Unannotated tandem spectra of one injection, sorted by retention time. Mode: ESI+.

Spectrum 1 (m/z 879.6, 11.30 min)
159.0 8
160.0 7
184.1 8
201.0 10
215.1 7
215.1 11
217.1 100
218.1 22
227.0 8
336.9 10
337.9 7
362.9 8
402.0 7
404.9 13
406.9 8
430.9 10
430.9 13
469.9 12
474.9 11
540.9 8
672.8 7
744.2 7

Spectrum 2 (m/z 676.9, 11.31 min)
159.0 33
174.9 17
201.0 100
203.0 19
227.0 51
242.9 19
264.9 21
266.0 44
268.9 24
271.0 45
294.9 14
329.3 19
333.9 26
336.9 63
407.1 16
427.9 19
485.8 17
498.9 15
503.9 15
578.9 21
661.8 15
663.5 19

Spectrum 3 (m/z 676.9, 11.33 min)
131.0 18
147.0 16
159.0 17
198.0 17
201.0 100
227.0 98
260.1 20
266.0 32
269.0 18
271.0 15
271.0 15
321.0 15
324.9 18
336.0 15
336.9 68
366.9 17
378.9 15
388.3 17
404.9 16
408.2 15
409.1 14
651.9 15

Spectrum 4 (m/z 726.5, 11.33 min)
685.4 100
686.4 43
687.4 11

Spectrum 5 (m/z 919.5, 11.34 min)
159.0 19
160.0 10
227.0 100
254.2 10
268.9 9
291.1 9
294.9 19
321.1 10
355.0 10
362.9 9
375.9 9
395.0 8
401.9 9
420.9 10
430.9 8
511.9 10
649.6 12
670.8 8
708.8 10
724.9 9
785.8 10
906.8 9

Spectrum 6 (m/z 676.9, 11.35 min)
130.0 16
135.0 22
159.0 18
198.0 17
201.0 100
227.0 64
266.0 20
269.0 20
271.0 16
272.0 20
336.9 62
338.9 17
347.7 19
404.9 23
413.3 16
430.9 18
508.9 18
556.8 15
607.4 25
643.9 18
667.9 17
674.4 20

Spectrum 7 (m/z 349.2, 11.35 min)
226.4 17
227.3 8
254.0 12
289.2 23
349.2 100

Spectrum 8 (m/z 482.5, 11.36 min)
126.1 10
159.0 9
161.0 11
211.0 9
254.3 13
258.3 17
266.0 9
281.1 9
282.3 19
286.3 11
298.9 8
310.4 8
348.2 15
413.3 9
417.2 9
464.5 21
465.5 9
482.2 11
482.3 16
482.4 12
482.5 100
482.6 9

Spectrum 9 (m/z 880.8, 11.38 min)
135.0 29
201.0 42
217.1 74
218.1 28
227.0 100
255.1 31
266.0 29
362.9 51
398.2 32
405.9 26
430.9 61
469.9 37
472.9 69
474.9 40
540.9 26
540.9 52
635.9 27
647.6 29
650.8 26
745.8 27
810.6 40
820.6 28

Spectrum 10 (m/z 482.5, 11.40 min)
130.0 11
141.0 11
159.0 19
162.9 11
226.3 10
227.0 10
230.3 10
235.1 10
244.0 11
245.9 9
254.3 23
255.3 19
258.3 15
282.3 9
286.3 9
349.2 8
353.0 9
404.8 8
464.5 25
465.5 11
482.3 9
482.5 100

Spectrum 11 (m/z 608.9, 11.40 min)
135.0 19
138.0 18
159.0 31
201.0 100
227.0 79
249.0 22
266.0 48
267.0 25
268.9 24
269.0 18
271.0 67
323.1 18
336.9 62
338.9 17
404.9 74
434.9 17
448.3 20
472.9 17
473.9 20
564.6 18
593.5 21
606.4 20

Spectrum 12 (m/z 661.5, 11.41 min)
201.0 13
248.7 13
298.9 18
301.1 12
321.0 12
323.0 16
345.1 19
352.9 12
377.3 14
387.0 12
430.9 14
432.9 17
432.9 14
434.9 15
436.0 14
495.3 12
502.9 13
511.0 13
531.5 14
534.9 13
608.4 15
661.5 100

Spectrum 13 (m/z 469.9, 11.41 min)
130.0 100
131.0 17
131.6 7
131.7 10
133.0 21
135.0 25
159.0 24
160.0 19
201.0 41
219.7 7
227.0 41
230.9 16
235.1 16
266.0 65
269.1 19
295.1 19
330.9 16
335.1 24
381.9 21
393.2 24
467.3 13
467.5 26

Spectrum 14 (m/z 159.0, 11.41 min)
116.1 10
117.1 32
142.1 38
143.1 56
144.1 15
145.1 43
146.1 100
146.2 24

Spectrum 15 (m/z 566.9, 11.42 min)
159.0 52
161.0 4
192.1 4
227.0 100
228.0 6
241.9 4
271.1 4
279.2 4
282.3 11
294.9 4
298.9 6
310.3 4
529.5 5
564.8 4

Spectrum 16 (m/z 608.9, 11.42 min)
109.1 17
130.0 21
133.0 12
136.0 15
150.1 14
159.0 46
201.0 100
202.0 36
227.0 14
266.0 19
269.0 13
271.0 13
272.0 15
299.2 13
307.1 16
336.9 21
337.9 13
408.9 14
474.2 14
494.6 13
573.3 13
591.6 14

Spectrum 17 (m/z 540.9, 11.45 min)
130.0 12
135.0 25
137.1 11
150.1 12
159.0 11
163.2 16
201.0 100
227.0 27
240.9 11
245.0 14
245.1 14
255.1 11
255.3 31
256.3 15
267.1 12
271.0 15
282.3 14
284.3 12
317.2 13
407.0 15
482.5 15
523.5 13

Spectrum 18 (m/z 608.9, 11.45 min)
107.0 16
130.0 15
135.0 13
159.0 30
198.0 14
201.0 100
204.1 15
227.0 24
232.9 19
266.0 14
267.0 14
271.0 46
327.3 13
336.9 45
352.9 14
420.9 15
467.9 19
470.8 13
542.0 18
585.8 15
606.4 21
606.9 17

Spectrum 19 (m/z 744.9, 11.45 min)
227.0 81
228.0 24
242.9 24
271.0 49
294.9 39
336.9 60
362.9 39
401.9 49
404.9 100
406.9 47
447.9 24
469.9 39
472.9 94
474.9 38
474.9 42
475.9 27
498.9 60
540.9 57
676.9 28
742.6 24
744.5 24
744.7 26

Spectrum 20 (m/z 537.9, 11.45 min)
130.0 72
135.0 24
159.0 45
198.0 32
201.0 100
223.1 23
227.0 44
235.1 23
254.3 44
263.1 21
264.3 22
269.0 21
279.1 22
282.3 28
294.9 22
333.2 26
366.9 25
402.3 23
494.5 21
520.3 28
520.5 23
522.6 23

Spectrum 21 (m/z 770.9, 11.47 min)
137.1 8
159.0 15
177.1 9
184.1 11
185.1 9
227.0 100
228.0 16
294.9 29
362.9 63
364.9 8
395.0 9
413.3 12
421.9 8
423.0 9
430.9 58
470.0 12
512.3 9
628.6 12
709.5 13
768.6 8
768.7 8
768.8 9

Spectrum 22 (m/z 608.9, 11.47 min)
130.0 21
135.0 14
159.0 23
201.0 100
227.0 34
229.0 14
251.3 11
254.3 13
266.0 34
271.0 33
311.9 11
336.9 21
337.0 12
366.9 13
378.9 11
435.9 12
447.9 12
460.9 11
468.9 13
572.8 14
605.3 14
607.4 12

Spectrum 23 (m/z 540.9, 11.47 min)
133.0 17
135.0 16
159.0 24
198.0 14
201.0 100
202.0 22
203.0 25
227.0 19
254.3 21
256.3 22
266.0 20
271.0 18
282.3 51
283.3 17
332.9 22
337.9 16
492.6 15
505.3 18
507.9 17
508.3 19
522.5 19
538.4 17

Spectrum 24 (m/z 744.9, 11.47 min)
135.1 34
150.1 42
159.0 35
184.1 46
201.0 36
226.9 84
266.0 73
294.9 44
323.2 31
336.9 45
337.9 34
359.2 42
362.9 50
404.9 49
406.9 100
469.9 35
472.9 91
474.9 32
536.9 35
608.9 49
619.8 31
644.7 41

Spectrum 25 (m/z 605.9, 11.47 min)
135.0 20
159.0 26
181.1 25
201.0 74
227.0 57
230.9 20
266.0 100
268.9 36
294.9 23
336.9 81
373.9 18
401.9 26
402.9 19
403.1 17
404.9 29
472.9 57
480.2 18
569.0 17
580.9 17
603.4 20
603.5 19
606.3 19

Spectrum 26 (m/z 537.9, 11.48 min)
130.0 66
133.0 21
159.0 26
200.0 27
201.0 100
226.2 20
227.0 65
249.2 20
254.3 68
266.0 52
283.3 21
284.3 19
288.9 20
366.9 19
367.9 21
411.2 20
432.3 22
435.2 23
475.2 21
492.6 23
536.3 20
536.3 20

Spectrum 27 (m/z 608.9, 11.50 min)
111.1 13
130.0 20
135.0 15
159.0 21
161.1 13
171.1 11
198.0 12
201.0 100
202.0 13
203.0 12
203.0 13
203.0 14
227.0 48
268.0 12
271.0 21
335.2 12
336.9 30
366.9 11
403.0 14
595.8 13
605.3 11
606.4 13

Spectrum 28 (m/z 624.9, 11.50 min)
135.0 30
159.0 55
198.0 30
216.9 71
217.9 37
218.9 73
227.0 100
227.2 28
228.0 31
294.9 32
311.3 51
333.9 27
336.9 27
341.3 33
348.9 28
391.9 28
434.9 31
476.9 29
502.9 36
559.8 31
621.6 29
624.6 54

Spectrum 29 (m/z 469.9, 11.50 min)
125.1 32
130.0 100
131.0 17
131.0 25
132.3 9
159.0 47
189.1 34
198.0 47
201.0 50
217.1 42
226.9 41
257.1 29
266.0 21
322.0 26
399.2 35
402.9 22
431.3 29
467.3 43
467.5 32
467.8 45

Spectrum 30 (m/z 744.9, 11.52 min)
159.0 19
184.1 20
201.0 18
227.0 100
266.0 30
267.0 20
271.0 22
336.9 44
338.9 16
381.3 18
404.9 38
408.0 18
447.9 19
469.9 23
470.2 17
472.9 48
474.9 17
483.6 22
501.8 16
540.9 19
688.8 24
742.4 16

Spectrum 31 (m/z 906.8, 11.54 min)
120.5 22
151.0 17
159.0 22
227.0 68
241.2 12
242.9 14
265.1 12
266.0 13
294.9 28
339.0 14
362.9 35
430.9 100
431.9 23
432.9 13
488.9 12
498.9 48
502.0 12
566.9 32
612.9 12
634.9 25
826.4 12
836.7 12

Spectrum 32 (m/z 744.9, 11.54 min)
91.0 23
136.3 19
159.0 24
164.1 23
227.0 44
266.0 19
269.0 19
336.9 59
339.3 17
362.9 18
364.9 22
404.9 19
405.9 18
407.0 31
430.9 29
469.9 31
472.9 100
475.0 20
487.3 22
540.9 26
542.9 28
605.9 18

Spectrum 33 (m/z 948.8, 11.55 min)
145.0 39
159.0 62
227.0 100
266.0 36
294.9 39
362.9 50
401.9 41
404.9 55
430.9 40
431.9 45
469.9 60
472.9 45
472.9 41
474.9 88
540.9 61
566.9 51
592.9 37
605.9 49
608.9 38
647.6 60
735.3 37
810.6 72

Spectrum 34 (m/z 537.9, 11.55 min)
130.0 65
135.0 20
159.0 42
181.1 23
198.0 21
201.0 100
204.1 25
227.0 17
253.7 17
254.3 36
263.1 17
266.0 24
299.9 22
337.9 19
355.4 21
371.2 20
488.9 19
493.1 17
507.8 17
535.3 17
538.3 17
538.3 17

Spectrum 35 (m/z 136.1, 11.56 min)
91.5 5
92.1 5
94.1 5
94.1 5
104.0 5
105.1 6
106.1 27
107.1 11
107.1 7
108.1 7
115.1 5
117.1 5
118.1 11
120.1 55
121.1 100
121.1 4
122.1 7
134.1 10
134.1 4
136.1 30

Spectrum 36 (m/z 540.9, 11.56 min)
130.0 18
133.0 16
135.0 28
136.0 17
150.1 26
159.0 25
201.0 100
201.3 16
226.9 38
228.0 26
254.3 31
255.3 19
271.0 26
283.3 19
298.9 34
337.9 18
408.0 17
471.4 17
478.5 18
538.4 17
538.5 16
540.9 20

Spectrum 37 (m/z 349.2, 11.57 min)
127.2 20
164.9 13
165.1 16
184.1 9
193.1 21
245.5 5
261.1 11
279.2 8
322.1 17
349.2 100

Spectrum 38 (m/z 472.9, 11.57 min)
130.0 57
131.0 46
133.0 51
135.0 77
159.0 43
161.0 43
163.1 50
172.1 45
197.1 28
199.0 41
201.0 100
203.1 28
209.1 39
226.9 59
267.1 43
275.1 39
329.2 50
339.1 43
470.3 30
471.3 30
471.3 37
471.4 54

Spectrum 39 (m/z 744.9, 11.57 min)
151.1 39
159.0 42
201.0 71
227.0 100
271.0 46
336.9 97
354.0 35
362.9 74
401.9 35
402.9 53
404.9 85
405.0 46
430.9 60
469.9 44
472.9 86
474.9 42
537.9 33
540.9 54
572.9 32
608.9 54
638.9 35
662.9 33

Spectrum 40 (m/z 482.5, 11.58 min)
140.1 5
151.0 6
157.1 5
196.2 6
226.3 10
227.3 5
250.6 5
254.3 16
255.3 12
258.3 20
259.3 8
283.3 5
284.3 5
286.3 4
371.1 5
443.0 6
444.3 4
464.5 11
465.5 8
466.5 5
480.6 4
482.5 100

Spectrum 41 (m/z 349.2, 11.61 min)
137.1 21
137.1 20
143.0 7
179.1 15
223.8 3
240.3 21
261.2 14
322.2 19
334.1 20
337.2 22
337.2 26
347.2 27
349.2 100

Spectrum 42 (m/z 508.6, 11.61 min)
98.9 10
130.0 9
240.0 9
240.3 7
242.3 12
242.9 6
253.1 7
270.3 8
271.3 7
371.2 7
398.1 8
402.8 8
418.3 6
443.2 9
444.3 7
462.8 7
464.5 7
506.4 6
508.3 11
508.3 8
508.4 9
508.6 100

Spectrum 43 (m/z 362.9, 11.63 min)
91.0 27
108.0 15
159.0 100
183.1 13
227.0 66
229.8 17
230.1 23
232.1 23
240.1 20
251.1 27
269.3 19
303.1 30
319.2 29
323.1 30
337.5 21
343.0 25
346.2 24
360.2 6
361.2 28
363.2 32
363.3 46

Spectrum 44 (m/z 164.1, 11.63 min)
90.3 8
107.1 13
108.1 7
117.1 9
120.1 22
121.1 15
122.1 9
122.8 8
123.1 7
132.1 8
134.1 58
134.5 6
135.1 100
136.1 11
136.1 24
147.1 8
148.1 17
149.1 9
149.1 28
150.1 6
162.1 8
164.1 8

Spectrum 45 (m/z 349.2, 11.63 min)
151.1 17
191.2 21
215.4 6
235.1 21
242.0 15
293.1 19
329.2 22
347.3 18
349.2 100
349.2 25

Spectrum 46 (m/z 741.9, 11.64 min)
150.1 17
159.0 19
201.0 28
227.0 58
266.0 53
271.1 18
281.9 16
294.9 36
333.9 16
336.9 100
355.6 22
362.9 28
367.9 18
368.9 19
383.3 20
402.0 26
404.9 16
472.9 26
671.2 17
683.5 16
738.5 16
738.8 23

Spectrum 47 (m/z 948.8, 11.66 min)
159.0 49
227.0 79
242.9 47
266.0 42
269.0 42
334.0 41
336.9 65
362.9 63
385.2 42
404.9 44
430.9 100
470.9 46
472.9 45
473.9 42
494.1 42
498.9 66
537.9 42
540.9 52
542.9 42
566.9 67
608.9 86
610.9 55

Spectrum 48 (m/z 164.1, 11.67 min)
57.3 6
91.4 6
105.1 8
106.1 7
107.1 8
120.1 17
121.1 7
122.1 7
132.1 8
133.9 4
134.1 60
135.1 100
136.1 19
144.1 11
146.1 10
147.1 7
148.1 34
149.1 34
150.1 8
160.1 7
162.1 10
164.1 14

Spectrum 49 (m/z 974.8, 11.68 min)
135.0 29
159.0 25
226.9 72
239.1 24
294.9 28
305.0 24
362.9 96
364.9 24
405.1 25
430.9 100
451.2 33
472.9 29
498.9 41
566.9 83
567.0 26
567.9 25
634.9 65
731.8 28
770.8 24
790.4 32
838.9 28
956.7 25

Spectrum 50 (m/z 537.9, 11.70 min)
45.5 17
130.0 100
137.1 23
159.0 31
198.0 28
201.0 39
222.0 18
224.0 24
227.0 43
254.3 28
261.2 23
266.0 42
282.3 16
282.3 21
334.0 17
354.4 17
368.2 19
417.3 28
519.6 19
527.9 17
536.3 21
537.6 17

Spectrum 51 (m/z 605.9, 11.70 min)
91.0 16
159.0 44
175.0 18
197.1 19
198.0 27
199.0 21
200.1 20
201.0 100
227.0 94
228.0 20
266.0 61
282.3 17
308.2 20
336.9 18
361.2 19
376.2 17
401.9 17
417.3 20
435.9 17
539.0 18
590.8 17
603.6 18

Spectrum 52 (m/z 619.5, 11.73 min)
92.0 32
103.0 37
133.0 32
150.1 31
159.0 35
218.1 36
219.9 40
227.0 37
257.9 31
260.0 32
266.0 49
280.1 35
336.9 35
340.4 33
391.2 31
404.9 32
466.4 30
581.5 29
617.4 30
619.4 29
619.5 100
619.9 37

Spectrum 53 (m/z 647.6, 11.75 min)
107.0 5
159.0 7
160.0 7
201.0 11
227.0 8
242.9 6
243.9 5
266.0 5
283.3 5
305.0 5
310.0 5
336.9 6
363.3 5
378.0 5
399.9 5
466.9 5
512.1 5
520.6 5
521.6 5
645.5 7
647.4 9
647.6 100

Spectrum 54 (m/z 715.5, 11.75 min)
159.0 8
191.0 8
227.0 11
243.0 9
252.1 8
271.0 8
311.0 8
329.3 11
362.9 8
366.9 8
378.9 10
422.8 8
447.9 10
469.9 9
511.9 8
520.8 10
647.6 100
648.6 42
649.6 19
655.9 10
712.6 9
713.6 12

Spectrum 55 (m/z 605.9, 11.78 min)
91.0 20
130.0 22
131.0 19
159.0 19
160.0 26
184.9 20
201.0 98
227.0 100
230.9 29
235.1 18
266.0 69
312.9 18
325.2 19
329.2 25
336.9 29
337.9 19
347.1 21
361.2 19
404.9 25
446.9 22
508.9 23
605.8 23

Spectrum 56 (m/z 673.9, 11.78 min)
130.0 27
135.1 18
159.0 16
201.0 54
219.1 22
227.0 100
228.0 16
266.0 33
310.9 19
334.0 19
336.9 37
353.1 16
367.2 18
403.0 22
404.9 19
435.0 20
436.1 16
506.9 18
560.8 23
648.7 16
670.6 23
674.0 18

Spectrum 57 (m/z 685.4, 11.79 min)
130.0 10
136.1 10
162.9 12
201.0 10
227.0 20
230.9 12
255.1 9
274.9 9
283.1 9
285.1 9
291.1 12
319.1 14
341.3 14
347.1 13
464.9 10
471.8 12
479.2 11
482.5 11
619.5 100
620.5 25
621.5 11
685.4 78

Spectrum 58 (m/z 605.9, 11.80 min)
109.1 19
134.1 17
150.1 13
159.0 32
163.1 14
201.0 97
227.0 100
227.3 13
236.1 13
266.0 32
267.3 18
297.3 15
299.9 18
335.2 16
336.9 34
362.9 13
398.9 13
404.9 13
441.2 13
448.9 12
570.9 19
603.4 17

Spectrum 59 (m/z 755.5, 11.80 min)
130.0 41
135.0 22
150.1 18
159.0 33
160.0 30
216.9 21
240.0 24
257.1 18
271.0 17
363.3 18
415.2 17
554.9 22
619.5 100
620.5 34
621.5 18
621.8 18
647.6 23
666.9 18
677.9 22
685.0 20
692.8 17
755.5 27

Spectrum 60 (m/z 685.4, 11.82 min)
150.1 18
159.0 11
197.1 10
227.0 11
230.9 10
239.1 10
276.9 11
285.9 13
298.9 16
313.2 10
359.1 13
362.9 11
430.9 11
431.1 10
462.1 10
527.9 13
552.0 16
619.5 100
620.5 16
620.6 11
620.7 10
685.4 58

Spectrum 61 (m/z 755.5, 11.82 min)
130.0 18
135.0 17
150.1 22
159.0 34
215.0 18
227.0 29
228.0 19
343.1 20
362.9 23
401.9 24
416.0 18
440.9 20
446.9 22
469.3 20
502.9 21
508.6 20
619.5 100
620.5 66
621.5 34
648.6 24
712.4 32
753.6 31

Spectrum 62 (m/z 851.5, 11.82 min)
159.0 48
227.0 100
228.0 14
229.1 16
243.0 14
294.9 13
362.9 15
378.9 17
401.9 15
430.9 18
446.9 20
466.3 17
478.8 16
511.9 14
534.9 14
556.8 15
646.5 17
647.9 19
648.6 15
676.9 15
702.9 14
760.8 16

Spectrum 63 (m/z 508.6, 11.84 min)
105.0 3
135.0 3
150.1 3
159.0 3
171.0 4
174.9 3
201.0 3
227.0 4
233.1 3
240.3 3
241.2 3
242.3 3
256.3 3
371.2 3
398.9 2
422.5 3
455.5 3
469.3 3
506.4 3
508.3 2
508.6 100
509.0 2

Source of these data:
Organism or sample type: Homo sapiens
MS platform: maXis
Preparation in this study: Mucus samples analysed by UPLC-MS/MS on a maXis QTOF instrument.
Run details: material: lung mucus (sputum)
Study: CF sinusitis samples
MassIVE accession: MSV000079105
